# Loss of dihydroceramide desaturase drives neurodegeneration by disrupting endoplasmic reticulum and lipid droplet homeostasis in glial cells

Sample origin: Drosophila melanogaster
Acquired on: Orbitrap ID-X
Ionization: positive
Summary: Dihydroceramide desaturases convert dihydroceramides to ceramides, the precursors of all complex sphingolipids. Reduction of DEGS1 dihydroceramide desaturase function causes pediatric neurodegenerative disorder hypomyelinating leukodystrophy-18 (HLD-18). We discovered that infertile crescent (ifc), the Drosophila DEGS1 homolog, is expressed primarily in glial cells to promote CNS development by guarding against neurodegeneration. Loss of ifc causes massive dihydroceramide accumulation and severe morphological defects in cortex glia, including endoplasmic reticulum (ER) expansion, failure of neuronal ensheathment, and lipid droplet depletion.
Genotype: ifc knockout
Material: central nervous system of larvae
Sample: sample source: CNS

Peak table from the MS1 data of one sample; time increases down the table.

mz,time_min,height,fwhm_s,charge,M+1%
1409.407,20.62,9.5e4,5,1,133
1386.942,20.67,9.0e4,6,1,81
744.592,20.68,5.1e4,6,-,-
1412.958,20.78,9.0e4,7,1,77
1071.328,20.80,6.6e4,5,-,-
1097.338,20.80,6.2e4,5,1,82
1072.327,20.81,6.3e4,5,1,72
1070.327,20.83,6.4e4,5,-,-
766.581,20.84,2.0e5,9,-,-
732.536,20.84,5.6e4,5,1,43
648.488,20.84,4.0e4,5,-,-
642.603,20.85,1.4e5,5,1,54
572.395,20.85,5.3e4,6,-,-
625.644,20.85,4.2e4,12,-,-
750.407,20.85,6.5e4,8,1,59
1355.831,20.85,5.2e4,6,1,90
607.566,20.86,4.5e4,4,-,-
778.590,20.87,4.3e4,8,1,61
753.568,20.87,4.4e4,9,-,-
707.491,20.88,1.0e5,9,-,-
721.507,20.88,7.2e4,11,-,-
767.584,20.88,4.5e4,10,-,-
1438.973,20.88,4.5e4,7,-,-
1367.897,20.97,2.4e5,6,1,83
1389.879,20.97,1.2e5,6,1,72
1411.861,20.97,5.6e4,6,1,97
1392.978,20.97,4.6e4,9,-,-
1345.916,20.98,5.1e4,8,1,106
1469.410,21.02,1.6e5,5,1,140
1442.399,21.03,1.8e5,5,1,140
814.671,21.03,1.6e5,4,1,64
1483.426,21.03,8.6e4,4,1,143
873.267,21.04,4.5e4,5,1,88
859.251,21.05,1.8e5,5,1,70
772.273,21.05,1.1e5,4,1,70
1371.931,21.05,4.2e4,5,1,98
1390.965,21.05,2.5e5,6,-,-
1416.898,21.05,7.5e4,6,-,-
1395.919,21.05,7.0e4,6,1,30
1437.876,21.07,5.0e4,5,1,77
1393.912,21.07,1.9e5,5,1,79
1391.973,21.07,1.1e5,11,-,-
1415.894,21.07,8.7e4,6,-,-
760.648,21.07,8.4e4,6,1,50
1417.989,21.07,6.6e4,12,1,48
1417.901,21.07,4.2e4,6,1,34
802.695,21.07,3.9e4,6,-,-
732.617,21.08,6.1e4,6,1,54
253.239,21.13,5.1e4,38,-,-
757.648,21.14,4.8e4,6,1,40
800.716,21.15,2.8e5,6,1,55
699.595,21.15,2.7e5,6,1,52
744.653,21.15,2.2e5,6,1,46
721.577,21.15,7.9e4,5,-,-
772.684,21.15,4.1e4,5,1,55
712.645,21.15,3.9e4,5,-,-
684.613,21.16,4.0e4,6,-,-
1414.973,21.17,3.0e5,6,1,83
1441.910,21.17,5.0e4,6,1,80
1444.006,21.17,3.9e4,9,1,47
1419.928,21.18,1.0e5,7,1,77
788.894,21.24,5.6e4,8,1,71
710.629,21.25,6.6e4,7,1,53
738.660,21.25,6.0e4,6,1,50
1440.989,21.26,1.1e5,7,1,88
1445.944,21.27,3.9e4,6,1,76
1171.357,21.28,3.8e4,4,1,92
690.653,21.46,4.1e4,24,-,-
736.645,21.47,6.7e4,14,1,56
1417.911,21.47,4.5e4,5,-,-
764.676,21.48,5.0e4,14,-,-
1390.973,21.48,2.3e5,7,1,83
1395.929,21.48,8.9e4,7,1,79
733.703,21.50,7.8e4,29,-,-
746.715,21.50,1.4e5,31,-,-
732.699,21.54,1.6e5,31,-,-
790.692,21.54,5.3e4,9,1,65
1416.989,21.54,1.3e5,7,-,-
747.718,21.54,7.6e4,26,-,-
1418.998,21.54,6.6e4,8,-,-
762.660,21.54,6.1e4,11,1,50
1421.945,21.56,4.8e4,7,1,90
1417.993,21.58,1.3e5,6,-,-
788.676,21.58,4.4e4,13,1,55
846.292,21.62,6.1e4,5,1,80
906.259,21.64,3.1e5,5,1,81
947.285,21.64,6.4e4,6,1,89
933.270,21.66,2.1e5,5,1,78
1443.005,21.66,5.2e4,6,1,91
814.692,21.75,4.2e4,8,1,58
833.584,21.81,4.7e4,6,-,-
843.696,21.82,4.2e4,5,-,-
795.628,21.83,1.5e5,5,1,68
882.733,21.83,9.7e4,5,1,88
897.754,21.83,4.2e4,5,-,-
817.610,21.83,2.5e5,5,1,74
853.681,21.83,2.4e5,6,1,63
839.666,21.84,3.0e5,6,-,-
712.645,21.84,8.6e4,6,1,47
740.676,21.84,6.6e4,5,1,58
